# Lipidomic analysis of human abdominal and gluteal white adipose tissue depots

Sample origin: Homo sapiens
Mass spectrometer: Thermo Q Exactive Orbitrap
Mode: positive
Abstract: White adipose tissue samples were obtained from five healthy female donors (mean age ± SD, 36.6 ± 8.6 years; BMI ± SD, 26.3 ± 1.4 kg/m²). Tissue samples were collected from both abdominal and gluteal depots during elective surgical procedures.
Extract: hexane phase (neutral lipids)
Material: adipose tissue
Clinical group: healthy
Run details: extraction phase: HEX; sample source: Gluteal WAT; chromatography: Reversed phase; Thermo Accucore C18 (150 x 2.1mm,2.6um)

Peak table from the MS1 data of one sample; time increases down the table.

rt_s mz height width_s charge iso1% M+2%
51 372.2599 2.5e5 11 - - -
51 300.2784 2.0e5 11 - - -
51 260.1861 1.7e5 11 - - -
51 342.2492 1.6e5 11 - - -
51 257.1367 1.2e5 22 - - -
54 268.2125 9.9e5 11 - - -
54 252.2176 7.4e5 8 - - -
54 255.1576 5.1e5 16 - - -
54 299.1109 4.5e5 8 - - -
54 309.2277 4.0e5 11 - - -
54 295.2123 3.2e5 11 - - -
54 384.2966 3.1e5 8 - - -
54 315.1788 7.1e4 16 - - -
56 310.2231 1.0e5 16 - - -
56 368.2648 1.0e5 14 - - -
56 283.1541 5.5e4 16 - - -
59 262.1291 1.0e6 11 - - -
59 299.1842 2.1e5 16 - - -
59 279.0938 1.1e5 11 - - -
59 251.1648 8.9e4 30 - - -
59 358.2236 6.9e4 24 - - -
59 309.1687 6.1e4 16 - - -
59 358.2594 5.8e4 16 - - -
59 254.1392 4.3e4 106 - - -
62 641.4677 1.2e6 11 1 23 -
62 304.3004 1.1e6 11 1 21 -
62 376.3065 7.1e5 11 1 25 -
62 357.1476 6.6e5 11 - - -
62 290.2695 6.3e5 14 - - -
62 371.1633 6.1e5 11 1 20 -
62 414.2858 5.8e5 8 - - -
62 343.2960 4.7e5 8 - - -
62 461.3284 4.4e5 14 - - -
62 341.1964 4.2e5 8 - - -
62 311.1858 4.2e5 11 - - -
62 460.2704 3.5e5 8 - - -
62 415.2123 3.4e5 8 - - -
62 371.3274 3.2e5 11 - - -
62 354.2282 3.1e5 13 - - -
62 468.3908 3.1e5 19 1 24 -
62 356.2437 2.6e5 11 - - -
62 395.3649 2.6e5 16 - - -
62 271.1889 2.6e5 13 - - -
62 432.2390 2.5e5 8 - - -
62 474.3073 2.5e5 14 - - -
62 327.0087 2.3e5 14 - - -
62 686.4965 2.2e5 11 - - -
62 319.2848 2.1e5 11 - - -
62 682.3646 2.1e5 11 - - -
62 460.2942 2.0e5 11 - - -
62 337.2009 1.9e5 11 - - -
62 504.3209 1.9e5 8 - - -
62 267.1231 1.9e5 11 - - -
62 285.1337 1.9e5 11 - - -
62 288.2538 1.9e5 11 - - -
62 295.1910 1.9e5 13 - - -
62 265.1805 1.9e5 16 - - -
62 328.2487 1.8e5 35 - - -
62 385.1789 1.8e5 13 - - -
62 294.2644 1.8e5 8 - - -
62 491.1127 1.7e5 11 - - -
62 328.2129 1.6e5 22 - - -
62 336.3115 1.6e5 13 - - -
62 548.3475 1.5e5 11 - - -
62 332.2799 1.4e5 11 - - -
62 286.3109 1.3e5 8 - - -
62 255.1960 1.3e5 13 - - -
62 370.2233 1.2e5 8 - - -
62 416.2679 1.2e5 11 - - -
62 323.1855 1.1e5 11 - - -
62 342.3736 1.1e5 13 - - -
62 592.3737 1.1e5 11 - - -
62 513.3411 1.1e5 19 - - -
62 386.2542 1.0e5 21 - - -
62 505.8561 1.0e5 13 - - -
62 372.2390 1.0e5 19 - - -
62 270.3162 9.9e4 13 - - -
62 340.3578 9.8e4 8 - - -
62 557.3673 9.7e4 29 - - -
62 253.1438 9.7e4 22 - - -
62 362.2897 9.3e4 8 - - -
62 297.1700 9.3e4 22 - - -
62 285.2065 8.8e4 83 - - -
62 484.3465 8.7e4 19 - - -
62 358.2957 8.5e4 11 - - -
62 448.2922 8.3e4 11 - - -
62 344.2437 8.0e4 67 - - -
62 295.1537 7.9e4 22 - - -
62 297.2066 6.3e4 40 - - -
62 353.1949 6.2e4 16 - - -
62 263.1648 6.2e4 43 - - -
62 316.2489 6.1e4 35 - - -
62 302.2331 6.0e4 48 - - -
62 644.4953 5.9e4 24 - - -
62 360.2386 5.8e4 11 - - -
62 316.2851 5.7e4 11 - - -
62 313.1639 5.7e4 22 - - -
62 288.2176 4.8e4 29 - - -
62 504.3908 4.8e4 29 - - -
62 513.0953 4.5e4 11 - - -
64 375.3224 4.3e5 13 - - -
64 326.1967 4.2e5 13 - - -
64 330.3372 4.1e5 16 1 27 -
64 286.1443 2.5e5 11 - - -
64 285.3351 2.5e5 16 - - -
64 429.1224 1.1e5 11 - - -
64 376.2706 7.8e4 21 - - -
64 356.3895 7.0e4 22 - - -
64 281.1388 5.7e4 19 - - -
64 624.9442 4.4e4 24 - - -
70 298.2020 7.0e5 11 - - -
70 310.2020 4.4e5 11 - - -
70 326.2332 1.9e5 19 - - -
70 338.2332 1.8e5 13 - - -
70 293.1752 1.8e5 13 - - -
70 274.2019 8.0e4 30 - - -
70 306.2434 3.5e4 13 - - -
70 330.8354 3.2e4 16 - - -
72 342.2282 2.7e5 11 - - -
72 328.1339 2.4e5 11 - - -
72 269.1753 1.0e5 27 - - -
72 370.2595 9.8e4 21 - - -
72 314.2331 7.8e4 24 - - -
72 279.1958 6.6e4 37 - - -
72 296.2308 5.3e4 197 - - -
72 369.8277 4.0e4 72 - - -
72 282.8354 3.2e4 11 - - -
72 825.7746 3.2e4 13 - - -
72 652.4128 3.1e4 11 - - -
72 426.7823 2.9e4 13 - - -
75 284.8502 9.2e4 128 - - -
75 268.8650 6.5e4 43 - - -
75 286.9491 6.0e4 133 - - -
75 307.2484 5.3e4 13 - - -
78 283.1910 3.9e5 11 - - -
78 300.2175 1.8e5 13 - - -
78 283.2270 6.0e4 192 - - -
78 257.1001 2.9e4 29 - - -
80 323.2222 3.8e5 11 - - -
80 368.2803 1.3e5 11 - - -
80 299.1761 1.0e5 11 - - -
80 368.8230 6.5e4 141 - - -
80 391.2100 5.6e4 11 - - -
80 353.8426 4.1e4 58 - - -
80 328.0819 3.2e4 32 - - -
83 348.2386 1.0e6 8 - - -
83 341.1366 5.2e5 8 - - -
83 356.2438 3.1e5 13 - - -
83 316.1547 1.8e5 11 - - -
83 384.2750 1.2e5 21 - - -
83 286.8473 4.0e4 32 - - -
86 309.2065 2.7e5 21 1 22 -
86 340.8642 8.3e4 37 - - -
86 291.1956 7.1e4 61 - - -
86 361.1996 6.8e4 13 - - -
86 398.8229 4.6e4 19 - - -
86 297.8982 3.9e4 37 - - -
86 294.8677 3.8e4 64 - - -
86 906.8462 3.5e4 43 - - -
86 425.8418 3.3e4 53 - - -
86 331.0027 3.2e4 27 - - -
86 374.2547 3.1e4 24 - - -
88 337.2376 4.2e5 11 - - -
88 281.1752 4.0e5 11 - - -
88 284.9083 9.3e4 139 - - -
88 492.8666 6.3e4 66 - - -
88 711.5063 5.7e4 35 - - -
88 739.6288 5.6e4 208 - - -
88 319.8802 5.4e4 93 - - -
88 725.6131 4.9e4 69 - - -
88 792.6728 4.9e4 24 - - -
88 404.8396 4.7e4 56 - - -
88 642.5325 4.6e4 77 - - -
88 552.3945 4.3e4 141 - - -
88 352.8373 4.3e4 61 - - -
88 319.2255 4.3e4 69 - - -
88 696.5790 4.0e4 120 - - -
88 371.2801 4.0e4 98 - - -
88 287.1489 3.8e4 13 - - -
88 862.7863 3.6e4 37 - - -
91 337.2014 3.5e5 11 - - -
91 339.2170 2.6e5 13 - - -
91 325.2014 1.8e5 13 - - -
91 379.8566 7.9e4 224 - - -
91 327.2166 6.9e4 21 - - -
91 281.2116 6.5e4 120 - - -
91 527.8696 6.5e4 101 - - -
91 336.8523 6.2e4 74 - - -
91 262.9264 5.7e4 74 - - -
91 420.8250 5.3e4 88 - - -
91 919.8168 4.7e4 85 - - -
91 847.7600 4.3e4 66 - - -
91 646.9574 3.9e4 35 - - -
91 342.2643 3.8e4 27 - - -
91 514.4099 3.4e4 37 - - -
91 356.2892 3.3e4 11 - - -
94 293.1754 1.0e6 11 1 16 -
94 312.2539 5.3e5 13 - - -
94 338.2331 3.5e5 11 - - -
94 265.2168 6.9e4 203 - - -
94 295.8840 6.5e4 202 - - -
94 385.8128 5.7e4 133 - - -
94 460.3646 3.6e4 56 - - -
94 367.8833 3.5e4 43 - - -
94 373.2759 3.3e4 21 - - -
96 313.1440 1.1e6 13 1 23 -
96 358.2018 1.0e6 13 1 23 -
96 335.1259 1.0e6 11 1 21 -
96 351.1000 5.3e5 13 - - -
96 329.2328 1.0e5 11 - - -
96 267.2324 6.0e4 157 - - -
99 302.3059 1.2e5 11 - - -
99 372.2749 7.1e4 11 - - -
99 408.8517 6.4e4 122 - - -
99 602.9316 4.2e4 29 - - -
99 342.2281 3.8e4 43 - - -
99 624.9449 3.7e4 19 - - -
99 396.8469 3.2e4 27 - - -
102 269.2481 2.7e5 13 - - -
104 270.2149 5.2e4 88 - - -
107 267.1726 9.4e5 11 1 14 -
107 464.2868 1.8e5 11 - - -
107 337.2743 4.7e4 13 - - -
107 825.7740 3.9e4 43 - - -
107 754.6199 3.3e4 45 - - -
107 656.5812 3.2e4 24 - - -
107 601.5236 2.9e4 24 - - -
110 324.2175 1.4e6 11 1 20 -
110 317.1156 7.4e5 11 - - -
110 486.8686 6.0e4 149 - - -
110 532.3856 5.8e4 37 - - -
110 323.9323 5.1e4 77 - - -
110 500.3958 3.6e4 40 - - -
110 399.3587 3.5e4 19 - - -
110 271.1908 3.4e4 48 - - -
110 668.5476 3.3e4 37 - - -
110 872.7716 3.3e4 24 - - -
110 411.0947 3.0e4 13 - - -
110 736.6100 3.0e4 19 - - -
110 503.3788 2.9e4 16 - - -
110 479.2628 2.8e4 24 - - -
112 421.2335 4.9e5 11 - - -
112 444.3099 4.6e5 11 - - -
112 350.8930 1.3e5 130 - - -
112 273.1855 1.1e5 13 - - -
112 259.1910 8.8e4 11 - - -
112 435.8711 5.1e4 114 - - -
112 462.3307 4.8e4 43 - - -
115 418.8808 9.6e4 144 - - -
115 488.3594 8.1e4 29 - - -
115 444.3326 8.1e4 24 - - -
115 389.1126 4.2e4 27 - - -
115 628.4999 3.4e4 43 - - -
118 386.2904 7.5e4 13 - - -
118 732.5488 6.2e4 13 - - -
118 482.8564 3.8e4 101 - - -
118 463.0817 3.3e4 35 - - -
118 369.2644 3.2e4 24 - - -
120 688.5224 1.1e5 16 - - -
120 400.3064 6.5e4 32 - - -
120 446.3489 3.5e4 35 - - -
120 370.1292 3.4e4 13 - - -
120 508.3697 3.4e4 37 - - -
123 644.4958 1.6e5 19 1 39 -
126 722.5064 8.3e4 19 - - -
126 356.2791 5.1e4 43 - - -
126 780.6356 2.8e4 19 - - -
128 600.4693 3.0e5 16 1 36 -
128 299.1776 2.7e5 11 - - -
128 678.4801 2.1e5 19 1 37 20
128 460.2702 4.1e4 56 - - -
128 325.2011 3.4e4 32 - - -
131 556.4431 4.7e5 19 1 27 -
131 634.4539 3.8e5 19 1 34 -
131 267.1598 9.9e4 27 - - -
131 340.2489 9.3e4 16 - - -
131 377.3103 6.1e4 189 - - -
131 462.3306 4.0e4 16 - - -
131 295.1908 3.7e4 24 - - -
131 316.2852 3.2e4 43 - - -
134 590.4276 7.3e5 16 1 37 10
134 512.4169 6.4e5 19 1 31 -
134 279.1961 7.6e4 13 - - -
134 576.3784 4.0e4 27 - - -
134 448.3639 3.4e4 56 - - -
134 618.3499 3.3e4 37 - - -
134 396.3682 3.3e4 43 - - -
134 259.1331 3.1e4 24 - - -
134 797.7438 3.0e4 37 - - -
134 288.2902 2.9e4 21 - - -
136 468.3906 9.3e5 16 1 28 5
136 403.2336 7.0e5 11 - - -
136 425.2155 6.5e5 11 1 23 -
136 448.2918 3.6e5 11 - - -
136 329.1600 1.1e5 8 - - -
136 325.2376 6.4e4 96 - - -
136 306.2430 4.1e4 64 - - -
139 381.2625 4.3e4 40 - - -
139 390.8906 3.1e4 24 - - -
142 552.4119 1.4e6 556 - - -
142 596.4382 1.3e6 559 - - -
142 424.3641 1.2e6 16 1 24 -
142 772.5435 4.2e5 749 - - -
142 641.4678 4.2e5 559 1 25 -
142 323.2222 1.6e5 16 - - -
142 287.2222 1.2e5 16 - - -
142 554.4185 1.0e5 259 - - -
142 369.2643 6.9e4 21 - - -
144 439.3152 2.9e5 381 - - -
144 363.3110 2.5e5 16 - - -
144 441.3214 1.7e5 16 - - -
144 486.3799 1.5e5 21 1 30 -
144 463.3040 1.0e5 13 - - -
144 376.3250 5.5e4 48 - - -
144 640.5872 4.6e4 98 - - -
144 447.8448 4.5e4 106 - - -
144 862.7861 4.0e4 56 - - -
144 518.4068 3.3e4 29 - - -
147 508.3857 1.3e6 556 1 30 7
147 380.3377 9.0e5 16 1 19 -
147 728.5172 6.9e5 564 1 41 -
147 362.8663 1.3e5 383 - - -
147 293.2481 7.8e4 21 - - -
147 305.2691 4.2e4 40 - - -
147 476.8393 4.0e4 72 - - -
147 333.3350 3.4e4 40 - - -
147 363.1722 3.4e4 11 - - -
150 464.3594 1.1e6 538 - - -
150 397.2956 5.6e5 16 1 24 -
150 553.4157 4.3e5 559 - - -
150 336.3114 3.6e5 21 1 20 -
150 442.3534 2.7e5 16 1 25 -
150 340.2488 2.3e5 13 - - -
150 319.2848 1.7e5 24 - - -
150 419.2775 1.5e5 19 - - -
150 368.2801 9.9e4 21 - - -
150 271.1545 9.1e4 19 - - -
150 466.3644 5.0e4 93 - - -
150 329.2803 4.5e4 138 - - -
150 291.2319 4.1e4 29 - - -
150 424.2033 3.0e4 45 - - -
152 329.1728 3.6e5 8 - - -
152 307.1909 3.2e5 13 - - -
152 376.3066 2.6e5 288 - - -
152 265.1804 1.4e5 13 - - -
152 262.8884 1.0e5 474 - - -
152 668.4678 4.2e4 48 - - -
152 404.3380 4.1e4 101 - - -
152 322.9029 3.2e4 53 - - -
152 416.2680 3.2e4 32 - - -
155 388.2622 1.3e6 11 - - -
155 398.3272 4.5e5 16 1 22 -
155 375.2511 2.8e5 16 1 24 -
155 353.2692 1.7e5 27 - - -
155 560.4168 5.3e4 13 - - -
155 320.3165 4.8e4 13 - - -
155 484.3455 4.3e4 43 - - -
155 894.8072 4.2e4 117 - - -
155 391.2254 3.8e4 11 - - -
155 310.2233 3.7e4 66 - - -
155 415.2124 3.2e4 45 - - -
158 640.4645 1.1e6 714 - - -
158 597.4415 4.6e5 562 1 21 -
158 331.2248 1.8e5 19 - - -
158 326.2695 1.4e5 16 - - -
158 285.2429 7.8e4 144 - - -
158 504.3211 5.0e4 96 - - -
158 862.7515 4.4e4 125 - - -
158 373.2755 4.3e4 53 - - -
158 336.1292 4.0e4 51 - - -
158 592.3735 3.9e4 101 - - -
158 369.8879 3.5e4 27 - - -
158 797.7432 3.4e4 45 - - -
160 311.2951 2.7e5 13 - - -
160 816.5698 2.5e5 690 - - -
160 356.3531 1.0e5 19 - - -
160 646.4555 6.3e4 96 - - -
160 316.2852 4.6e4 45 - - -
160 342.2281 3.1e4 24 - - -
163 299.2223 9.8e4 16 - - -
163 448.4159 8.0e4 13 - - -
163 342.3007 6.6e4 120 - - -
166 260.1578 4.1e4 19 - - -
166 370.1292 3.6e4 29 - - -
168 408.2308 2.9e5 16 1 27 -
168 428.3379 8.1e4 24 - - -
168 385.1543 7.8e4 72 - - -
168 252.0506 7.5e4 88 - - -
168 580.9179 7.3e4 80 - - -
168 602.9305 6.1e4 96 - - -
168 344.2434 4.0e4 69 - - -
168 780.6364 3.8e4 29 - - -
171 289.2379 1.4e5 11 - - -
171 363.1725 9.5e4 13 - - -
171 588.4125 7.2e4 11 - - -
171 624.9438 5.5e4 64 - - -
171 750.6258 5.0e4 117 - - -
171 557.4454 4.9e4 83 - - -
171 384.3115 4.9e4 37 - - -
171 646.9572 4.4e4 37 - - -
